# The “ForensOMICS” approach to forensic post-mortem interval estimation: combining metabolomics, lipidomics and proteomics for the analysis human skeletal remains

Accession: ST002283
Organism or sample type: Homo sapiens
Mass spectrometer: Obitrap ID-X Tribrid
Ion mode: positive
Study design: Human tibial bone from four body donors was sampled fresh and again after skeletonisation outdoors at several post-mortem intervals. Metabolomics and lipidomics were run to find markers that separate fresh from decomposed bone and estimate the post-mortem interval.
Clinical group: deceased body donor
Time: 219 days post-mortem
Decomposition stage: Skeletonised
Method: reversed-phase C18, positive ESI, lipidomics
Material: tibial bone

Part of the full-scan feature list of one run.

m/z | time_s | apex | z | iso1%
910.123 | 671 | 2.4e5 | - | -
777.576 | 671 | 2.3e5 | - | -
818.721 | 671 | 2.3e5 | - | -
568.477 | 671 | 2.2e5 | - | -
1126.827 | 671 | 2.2e5 | - | -
536.403 | 671 | 2.1e5 | - | -
627.101 | 671 | 2.0e5 | - | -
531.386 | 671 | 1.9e5 | - | -
817.705 | 671 | 1.9e5 | - | -
780.704 | 671 | 1.9e5 | - | -
752.675 | 671 | 1.9e5 | - | -
602.473 | 671 | 1.8e5 | - | -
564.071 | 671 | 1.8e5 | - | -
520.332 | 671 | 1.8e5 | - | -
674.500 | 671 | 1.7e5 | - | -
754.727 | 671 | 1.7e5 | - | -
1170.853 | 671 | 1.7e5 | - | -
622.104 | 672 | 4.3e5 | 3 | 58
894.808 | 672 | 2.8e5 | 1 | 68
620.576 | 672 | 2.4e5 | 1 | 55
443.336 | 672 | 2.2e5 | - | -
804.603 | 672 | 1.9e5 | - | -
429.373 | 673 | 7.7e5 | - | -
714.674 | 673 | 4.8e5 | 1 | 54
862.676 | 673 | 4.3e5 | 1 | 23
669.617 | 673 | 2.1e5 | - | -
898.731 | 673 | 1.9e5 | - | -
967.793 | 673 | 1.8e5 | - | -
874.735 | 673 | 2.6e5 | - | -
680.805 | 674 | 2.2e5 | 3 | 72
686.644 | 674 | 2.1e5 | - | -
637.114 | 674 | 2.0e5 | - | -
805.571 | 674 | 1.6e5 | - | -
778.690 | 674 | 3.0e5 | 1 | 57
430.376 | 674 | 2.2e5 | - | -
897.729 | 675 | 3.3e5 | - | -
369.352 | 675 | 1.9e5 | - | -
718.527 | 675 | 1.7e5 | - | -
682.612 | 675 | 6.2e5 | 1 | 46
838.784 | 675 | 3.2e5 | 1 | 50
923.636 | 675 | 2.7e5 | 2 | 134
806.720 | 675 | 2.6e5 | - | -
641.777 | 675 | 2.4e5 | - | -
906.752 | 675 | 2.3e5 | 1 | 68
843.684 | 675 | 2.3e5 | - | -
662.532 | 675 | 2.3e5 | - | -
444.332 | 675 | 2.0e5 | - | -
864.799 | 676 | 2.9e5 | - | -
801.729 | 676 | 2.5e5 | - | -
866.814 | 676 | 2.5e5 | 1 | 65
894.752 | 676 | 2.1e5 | 1 | 86
539.718 | 677 | 2.0e5 | - | -
504.367 | 677 | 2.0e5 | 3 | 64
800.726 | 678 | 3.8e5 | - | -
892.832 | 678 | 2.0e5 | - | -
870.746 | 678 | 1.7e5 | - | -
804.706 | 678 | 2.4e5 | - | -
948.855 | 679 | 2.6e5 | - | -
807.724 | 679 | 1.8e5 | - | -
801.060 | 679 | 1.7e5 | - | -
776.748 | 680 | 1.8e5 | - | -
710.517 | 680 | 1.6e5 | - | -
378.321 | 681 | 1.9e5 | - | -
671.633 | 682 | 4.3e5 | - | -
866.597 | 682 | 1.9e5 | - | -
847.715 | 683 | 5.3e5 | 1 | 56
716.690 | 683 | 3.1e5 | - | -
506.392 | 683 | 1.8e5 | - | -
693.614 | 683 | 1.6e5 | 1 | 62
761.683 | 684 | 6.2e5 | 1 | 32
869.697 | 684 | 4.4e5 | 1 | 67
690.996 | 684 | 2.9e5 | - | -
774.695 | 684 | 2.8e5 | 1 | 60
717.694 | 684 | 2.7e5 | - | -
696.574 | 684 | 2.6e5 | 1 | 56
738.732 | 684 | 2.5e5 | - | -
672.635 | 684 | 2.2e5 | - | -
510.033 | 684 | 2.2e5 | - | -
378.330 | 684 | 1.8e5 | - | -
757.670 | 684 | 3.3e5 | 1 | 66
863.689 | 684 | 3.1e5 | 1 | 80
907.726 | 685 | 1.9e5 | - | -
786.695 | 685 | 6.9e5 | 1 | 63
885.671 | 685 | 6.3e5 | 1 | 63
794.720 | 686 | 7.3e5 | 1 | 47
740.675 | 686 | 5.0e5 | 1 | 50
814.726 | 686 | 2.8e5 | 1 | 64
677.622 | 686 | 2.7e5 | 1 | 53
922.772 | 686 | 2.1e5 | 1 | 92
467.413 | 686 | 1.9e5 | - | -
866.777 | 687 | 3.6e5 | 1 | 61
669.617 | 687 | 3.1e5 | 1 | 61
715.678 | 687 | 2.4e5 | - | -
752.748 | 687 | 2.3e5 | - | -
737.605 | 687 | 1.9e5 | - | -
1170.854 | 687 | 1.8e5 | - | -
793.709 | 688 | 7.1e5 | - | -
686.643 | 688 | 3.1e5 | 1 | 52
771.645 | 688 | 2.1e5 | - | -
897.749 | 688 | 1.9e5 | - | -
918.810 | 689 | 7.4e5 | 1 | 75
651.607 | 689 | 4.8e5 | 1 | 54
714.675 | 689 | 4.5e5 | - | -
765.635 | 689 | 3.0e5 | 1 | 66
736.602 | 689 | 2.6e5 | - | -
898.754 | 689 | 2.0e5 | - | -
846.751 | 689 | 7.5e5 | 1 | 55
788.710 | 689 | 7.1e5 | 1 | 46
946.841 | 689 | 6.5e5 | 1 | 65
469.361 | 689 | 3.2e5 | - | -
791.665 | 689 | 2.4e5 | - | -
968.164 | 689 | 1.9e5 | - | -
858.743 | 689 | 1.8e5 | - | -
854.762 | 689 | 1.7e5 | - | -
719.575 | 693 | 7.9e5 | 1 | 63
889.726 | 693 | 6.2e5 | 1 | 61
636.779 | 693 | 4.2e5 | - | -
934.783 | 693 | 3.5e5 | 1 | 78
797.661 | 693 | 1.8e5 | - | -
801.060 | 693 | 1.7e5 | - | -
872.765 | 693 | 7.1e5 | 1 | 54
369.352 | 693 | 4.2e5 | 1 | 31
771.685 | 693 | 3.2e5 | 1 | 58
857.738 | 693 | 2.3e5 | - | -
554.462 | 693 | 2.3e5 | - | -
757.035 | 693 | 2.1e5 | - | -
487.360 | 693 | 1.9e5 | - | -
554.391 | 694 | 3.0e5 | - | -
549.062 | 694 | 2.7e5 | - | -
869.699 | 694 | 2.7e5 | 1 | 64
510.033 | 694 | 2.3e5 | - | -
931.634 | 694 | 2.0e5 | - | -
849.692 | 694 | 1.8e5 | - | -
909.620 | 694 | 1.7e5 | - | -
785.662 | 695 | 1.8e5 | - | -
712.659 | 695 | 3.0e5 | 1 | 61
855.733 | 695 | 2.3e5 | - | -
665.796 | 695 | 1.9e5 | - | -
378.321 | 695 | 1.7e5 | - | -
808.736 | 696 | 8.0e5 | 1 | 56
906.790 | 696 | 6.4e5 | 1 | 58
492.363 | 696 | 2.9e5 | - | -
754.691 | 696 | 2.3e5 | 1 | 67
519.711 | 696 | 2.3e5 | - | -
856.736 | 696 | 2.2e5 | - | -
684.627 | 696 | 2.0e5 | - | -
572.933 | 696 | 1.9e5 | - | -
1126.829 | 696 | 1.7e5 | - | -
901.724 | 697 | 3.4e5 | 1 | 56
841.716 | 697 | 2.4e5 | 1 | 70
725.680 | 697 | 2.0e5 | - | -
752.748 | 699 | 4.1e5 | 1 | 62
900.789 | 699 | 1.9e5 | - | -
675.661 | 699 | 3.0e5 | 1 | 68
670.706 | 700 | 2.2e5 | 1 | 43
708.722 | 700 | 2.1e5 | - | -
784.731 | 700 | 2.0e5 | - | -
651.455 | 702 | 2.5e5 | - | -
842.702 | 702 | 1.7e5 | - | -
834.752 | 703 | 6.3e5 | 1 | 57
807.725 | 703 | 4.5e5 | - | -
833.741 | 703 | 3.9e5 | - | -
953.818 | 703 | 2.4e5 | - | -
569.068 | 703 | 2.2e5 | - | -
920.768 | 703 | 2.0e5 | 1 | 82
448.839 | 703 | 1.7e5 | - | -
510.365 | 704 | 1.6e5 | - | -
952.814 | 704 | 3.7e5 | - | -
946.784 | 704 | 2.8e5 | 1 | 76
950.802 | 704 | 2.2e5 | 1 | 55
974.816 | 705 | 1.6e5 | - | -
728.658 | 706 | 7.8e5 | 1 | 53
860.767 | 706 | 4.7e5 | 1 | 44
882.732 | 707 | 7.9e5 | 1 | 82
910.763 | 707 | 5.1e5 | 1 | 79
705.582 | 707 | 2.1e5 | - | -
641.777 | 707 | 1.8e5 | 3 | 73
583.744 | 707 | 1.8e5 | - | -
806.722 | 708 | 7.8e5 | - | -
832.737 | 708 | 5.4e5 | - | -
858.752 | 708 | 3.3e5 | 1 | 61
886.783 | 708 | 2.3e5 | 1 | 58
828.722 | 709 | 2.3e5 | 1 | 70
719.575 | 711 | 2.5e5 | - | -
720.578 | 711 | 1.9e5 | - | -
873.730 | 712 | 2.2e5 | 1 | 70
829.707 | 712 | 2.1e5 | - | -
909.620 | 712 | 1.8e5 | - | -
729.591 | 712 | 1.6e5 | - | -
1151.922 | 712 | 1.6e5 | - | -
803.652 | 712 | 2.1e5 | - | -
922.784 | 713 | 5.9e5 | 1 | 68
696.574 | 713 | 5.8e5 | 1 | 51
802.648 | 713 | 2.0e5 | - | -
787.677 | 713 | 1.8e5 | - | -
443.336 | 713 | 1.7e5 | - | -
950.814 | 714 | 2.5e5 | 1 | 74
816.742 | 714 | 2.4e5 | - | -
799.678 | 715 | 4.3e5 | 1 | 52
948.857 | 715 | 2.4e5 | - | -
